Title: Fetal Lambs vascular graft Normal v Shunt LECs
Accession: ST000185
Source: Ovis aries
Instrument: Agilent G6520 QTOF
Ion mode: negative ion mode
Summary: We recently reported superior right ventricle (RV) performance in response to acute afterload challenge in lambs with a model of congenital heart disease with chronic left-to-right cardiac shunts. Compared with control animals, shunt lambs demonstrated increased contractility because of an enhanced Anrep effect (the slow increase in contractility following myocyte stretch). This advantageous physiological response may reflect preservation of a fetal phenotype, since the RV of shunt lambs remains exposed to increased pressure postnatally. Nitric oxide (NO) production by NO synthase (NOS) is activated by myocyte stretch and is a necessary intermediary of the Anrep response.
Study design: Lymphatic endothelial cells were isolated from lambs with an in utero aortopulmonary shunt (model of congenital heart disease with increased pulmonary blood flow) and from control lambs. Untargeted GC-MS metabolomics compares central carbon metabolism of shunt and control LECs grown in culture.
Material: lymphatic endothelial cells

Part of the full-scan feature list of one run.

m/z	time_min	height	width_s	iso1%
235.181	31.44	1.4e3	82	-
208.932	31.44	1.1e3	20	-
208.070	31.46	1.6e3	93	-
258.920	31.46	1.5e3	51	-
412.840	31.46	1.4e3	55	-
293.186	31.46	1.0e3	8	-
241.217	31.46	1.0e3	51	-
280.985	31.48	1.2e3	11	-
209.003	31.49	9.3e2	47	-
402.976	31.49	8.8e2	20	-
161.002	31.53	9.0e2	15	-
486.946	31.53	8.1e2	19	50
330.983	31.54	9.3e2	40	-
201.113	31.56	1.4e3	38	-
352.853	31.56	1.3e3	54	-
203.007	31.56	1.1e3	18	-
544.968	31.56	8.4e2	30	-
440.850	31.58	8.9e2	10	-
468.891	31.58	8.4e2	6	-
253.027	31.58	8.0e2	14	-
291.198	31.61	1.4e3	12	-
398.863	31.61	9.4e2	26	-
436.859	31.63	1.1e3	6	-
323.007	31.63	9.8e2	18	-
342.960	31.64	1.1e3	66	-
196.878	31.66	1.4e3	7	-
129.090	31.66	1.1e3	16	-
174.958	31.66	1.1e3	6	-
475.842	31.66	1.0e3	21	-
220.923	31.66	9.5e2	23	-
438.854	31.68	1.6e3	50	-
280.982	31.68	9.9e2	7	-
424.839	31.68	8.4e2	21	-
171.101	31.69	1.0e3	14	-
210.930	31.69	8.8e2	30	-
395.868	31.69	8.4e2	16	-
285.100	31.71	1.3e3	10	-
202.987	31.71	1.1e3	10	-
174.954	31.71	8.8e2	10	-
694.956	31.71	8.7e2	108	-
